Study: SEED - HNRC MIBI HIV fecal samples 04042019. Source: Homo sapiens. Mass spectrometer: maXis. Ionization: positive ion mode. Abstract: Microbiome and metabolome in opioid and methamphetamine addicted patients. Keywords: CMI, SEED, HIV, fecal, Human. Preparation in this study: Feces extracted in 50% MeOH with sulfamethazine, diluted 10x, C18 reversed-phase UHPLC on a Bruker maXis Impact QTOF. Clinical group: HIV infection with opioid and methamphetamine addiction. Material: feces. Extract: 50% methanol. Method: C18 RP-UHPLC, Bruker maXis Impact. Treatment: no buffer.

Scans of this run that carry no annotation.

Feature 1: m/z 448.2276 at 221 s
m/z (Th) | abundance
70.0645 | 5
120.0799 | 6
124.0773 | 7
126.0890 | 6
149.0715 | 8
165.0668 | 10
180.0455 | 5
180.1014 | 9
181.0459 | 6
202.1556 | 6
213.0291 | 10
391.1901 | 5
445.2219 | 7
448.2268 | 100

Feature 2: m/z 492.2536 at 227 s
m/z (Th) | abundance
120.0792 | 3
124.0722 | 2
137.0561 | 2
144.0813 | 3
151.0402 | 4
180.1021 | 9
229.1535 | 5
271.0965 | 3
272.1004 | 3
393.2116 | 3
437.2363 | 3
489.2492 | 3
489.7458 | 6
492.2539 | 100

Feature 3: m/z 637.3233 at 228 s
m/z (Th) | abundance
343.1646 | 36
344.1720 | 100
345.1754 | 23
346.1772 | 3
468.2481 | 2
469.2560 | 19
470.2591 | 7
512.2393 | 13
513.2409 | 5
633.8389 | 7
634.3380 | 5
637.3223 | 42

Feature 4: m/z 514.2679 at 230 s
m/z (Th) | abundance
84.0818 | 6
110.0708 | 3
134.0896 | 3
180.0998 | 17
209.0937 | 4
216.0783 | 7
229.1542 | 4
311.1126 | 4
357.1805 | 5
422.2096 | 3
437.2314 | 3
479.2461 | 5
481.2681 | 4
514.2677 | 100

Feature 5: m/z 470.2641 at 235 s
m/z (Th) | abundance
126.0900 | 6
156.0750 | 5
166.0845 | 11
168.0988 | 2
178.0851 | 3
180.0996 | 6
272.1495 | 3
285.1591 | 4
303.1674 | 4
344.1755 | 6
345.1797 | 100
346.1829 | 22
468.3047 | 4
470.2656 | 47

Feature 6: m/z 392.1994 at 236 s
m/z (Th) | abundance
92.0484 | 6
108.0434 | 15
120.0793 | 7
129.0688 | 4
146.0950 | 5
156.0099 | 100
157.0129 | 8
158.0060 | 4
164.1058 | 2
200.1417 | 3
202.1573 | 6
237.1952 | 3
241.0988 | 10
392.1988 | 6

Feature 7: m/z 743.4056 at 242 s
m/z (Th) | abundance
89.0588 | 4
133.0843 | 6
177.1091 | 3
305.1548 | 2
349.1809 | 2
393.2081 | 2
437.2341 | 2
481.2615 | 3
525.2825 | 3
740.3968 | 9
740.8970 | 7
741.4048 | 2
741.9016 | 2
743.4049 | 100

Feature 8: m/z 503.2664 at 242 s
m/z (Th) | abundance
113.0681 | 14
133.0836 | 26
156.0105 | 17
168.1028 | 12
180.1006 | 41
202.0637 | 32
349.1898 | 16
361.1346 | 13
393.2058 | 20
437.2380 | 41
481.2591 | 33
482.2605 | 12
501.2530 | 27
503.2632 | 100

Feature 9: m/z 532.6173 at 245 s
m/z (Th) | abundance
89.0595 | 15
133.0844 | 13
180.0996 | 15
217.1021 | 12
261.1288 | 9
349.1838 | 15
393.2081 | 11
437.2333 | 17
481.2627 | 20
482.2577 | 7
525.2854 | 15
530.6086 | 23
530.9449 | 16
532.6156 | 100

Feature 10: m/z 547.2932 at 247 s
m/z (Th) | abundance
89.0587 | 14
133.0845 | 12
180.1003 | 33
181.1044 | 8
305.1549 | 8
349.1800 | 11
393.2074 | 14
437.2371 | 19
481.2624 | 16
525.2889 | 20
526.2877 | 8
545.2853 | 30
545.6160 | 17
547.2897 | 100

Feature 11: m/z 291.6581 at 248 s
m/z (Th) | abundance
70.9946 | 5
72.0799 | 4
91.0534 | 23
105.0685 | 9
117.0686 | 14
120.0796 | 14
129.0682 | 12
138.0355 | 100
139.0387 | 9
140.0319 | 4
146.0948 | 6
181.0412 | 37
250.1579 | 66
251.1602 | 12

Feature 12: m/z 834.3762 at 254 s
m/z (Th) | abundance
180.1005 | 100
181.1033 | 12
305.1851 | 10
306.1883 | 3
530.1952 | 20
531.1990 | 6
532.1978 | 3

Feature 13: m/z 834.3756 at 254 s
m/z (Th) | abundance
180.1005 | 100
181.1037 | 11
305.1849 | 12
306.1879 | 2
530.1951 | 19
531.1992 | 6

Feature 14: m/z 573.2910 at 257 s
m/z (Th) | abundance
120.0793 | 29
129.1006 | 17
202.1596 | 15
250.1588 | 100
251.1583 | 15
294.1480 | 24
311.1724 | 49
334.1257 | 13
353.1827 | 14
399.1873 | 17
407.2175 | 25
410.2393 | 13
417.2014 | 74
418.2049 | 32

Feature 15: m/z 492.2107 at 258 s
m/z (Th) | abundance
98.0053 | 38
145.0643 | 12
155.0260 | 100
156.0463 | 28
169.0792 | 18
180.0983 | 9
187.0882 | 40
195.0572 | 16
213.0680 | 68
214.0706 | 10
284.1407 | 74
286.1362 | 10
312.1383 | 16
367.1206 | 11

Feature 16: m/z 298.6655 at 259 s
m/z (Th) | abundance
91.0530 | 16
98.0050 | 17
117.0689 | 18
120.0800 | 15
129.0683 | 10
138.0358 | 88
139.0384 | 10
155.0259 | 10
156.0462 | 27
169.0779 | 16
195.0566 | 11
250.1574 | 100
251.1611 | 17
268.1672 | 9

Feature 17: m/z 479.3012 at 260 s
m/z (Th) | abundance
167.1164 | 100
168.1190 | 13
195.1113 | 20
196.1149 | 3
250.1568 | 4
461.2902 | 2
479.2963 | 2

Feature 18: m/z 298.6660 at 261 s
m/z (Th) | abundance
91.0532 | 19
98.0047 | 28
105.0687 | 7
117.0686 | 23
120.0795 | 19
129.0688 | 10
138.0358 | 100
139.0386 | 8
155.0259 | 13
156.0465 | 9
169.0781 | 13
195.0566 | 13
250.1577 | 82
251.1608 | 17

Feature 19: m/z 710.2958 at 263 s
m/z (Th) | abundance
69.0321 | 20
113.0584 | 68
156.0106 | 33
241.0966 | 20
245.1637 | 12
263.1768 | 12
318.0615 | 34
392.1986 | 100
393.2019 | 20
434.2100 | 14
554.2535 | 87
555.2540 | 28
707.3852 | 21
708.3925 | 12

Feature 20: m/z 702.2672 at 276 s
m/z (Th) | abundance
341.1796 | 1
498.1388 | 1
516.1463 | 1
546.2257 | 3
547.2334 | 1
572.2048 | 2
612.2359 | 5
613.2347 | 2
614.2375 | 1
654.2445 | 1
699.2573 | 3
699.7609 | 2
700.2563 | 2
702.2675 | 100

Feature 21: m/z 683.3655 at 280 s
m/z (Th) | abundance
176.1051 | 5
180.0996 | 5
194.1161 | 41
204.0994 | 18
220.0938 | 12
266.1008 | 100
267.1054 | 14
293.1862 | 5
303.1681 | 24
319.1978 | 18
345.1835 | 5
387.1888 | 11
391.1823 | 13
392.1875 | 5

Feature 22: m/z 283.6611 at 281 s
m/z (Th) | abundance
72.0791 | 4
91.0532 | 22
105.0702 | 5
117.0685 | 20
120.0786 | 14
129.0686 | 9
140.0511 | 100
141.0538 | 7
157.0757 | 4
183.0573 | 29
184.0580 | 4
250.1569 | 49
251.1580 | 8
268.1670 | 5

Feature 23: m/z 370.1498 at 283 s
m/z (Th) | abundance
98.0050 | 100
99.0070 | 9
117.0680 | 12
120.0788 | 20
126.0365 | 17
154.0300 | 51
169.0147 | 17
182.0258 | 9
187.0266 | 9
197.0373 | 19
215.0468 | 28
250.1577 | 83
251.1605 | 9
268.1687 | 25

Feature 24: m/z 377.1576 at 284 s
m/z (Th) | abundance
98.0046 | 100
107.0483 | 13
117.0683 | 8
120.0783 | 6
138.0361 | 22
155.0261 | 67
156.0459 | 20
169.0783 | 14
187.0875 | 16
195.0566 | 7
204.0456 | 9
213.0671 | 19
266.1526 | 32
284.1437 | 17

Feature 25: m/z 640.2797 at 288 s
m/z (Th) | abundance
155.0274 | 37
172.0401 | 17
180.1016 | 39
185.0729 | 16
203.0824 | 47
204.0870 | 10
229.0630 | 68
250.1568 | 11
300.1341 | 100
301.1407 | 24
328.1317 | 48
426.1836 | 17
472.1832 | 17
586.2178 | 15

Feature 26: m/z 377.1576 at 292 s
m/z (Th) | abundance
98.0047 | 100
99.0074 | 6
117.0677 | 8
120.0791 | 6
154.0307 | 17
155.0257 | 48
172.0412 | 32
185.0736 | 7
203.0832 | 20
229.0624 | 29
250.1572 | 31
251.1601 | 9
268.1675 | 9
300.1361 | 16

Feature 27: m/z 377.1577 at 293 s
m/z (Th) | abundance
98.0047 | 100
99.0072 | 6
100.0003 | 5
117.0686 | 6
120.0793 | 6
154.0307 | 14
155.0257 | 40
172.0412 | 29
203.0831 | 17
229.0630 | 22
250.1579 | 31
251.1611 | 6
268.1684 | 10
300.1362 | 10

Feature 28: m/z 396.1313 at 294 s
m/z (Th) | abundance
98.0052 | 100
107.0479 | 26
188.0373 | 61
206.0490 | 34
207.0492 | 11
229.1322 | 35
235.0607 | 11
261.1521 | 11
289.1542 | 64
290.1559 | 13
309.0685 | 20
328.0817 | 17
330.1119 | 14
383.1284 | 13

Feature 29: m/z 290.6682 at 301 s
m/z (Th) | abundance
70.9943 | 4
91.0530 | 13
117.0684 | 12
120.0794 | 11
129.0683 | 7
138.0353 | 8
140.0514 | 100
141.0546 | 8
142.0470 | 4
171.0933 | 10
197.0725 | 14
250.1570 | 55
251.1611 | 10
268.1662 | 5

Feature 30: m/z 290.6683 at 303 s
m/z (Th) | abundance
70.9946 | 6
91.0531 | 13
105.0688 | 5
117.0685 | 13
120.0795 | 12
129.0683 | 6
140.0514 | 100
141.0547 | 8
146.0950 | 3
171.0938 | 8
197.0725 | 10
250.1577 | 44
251.1609 | 8
268.1676 | 4
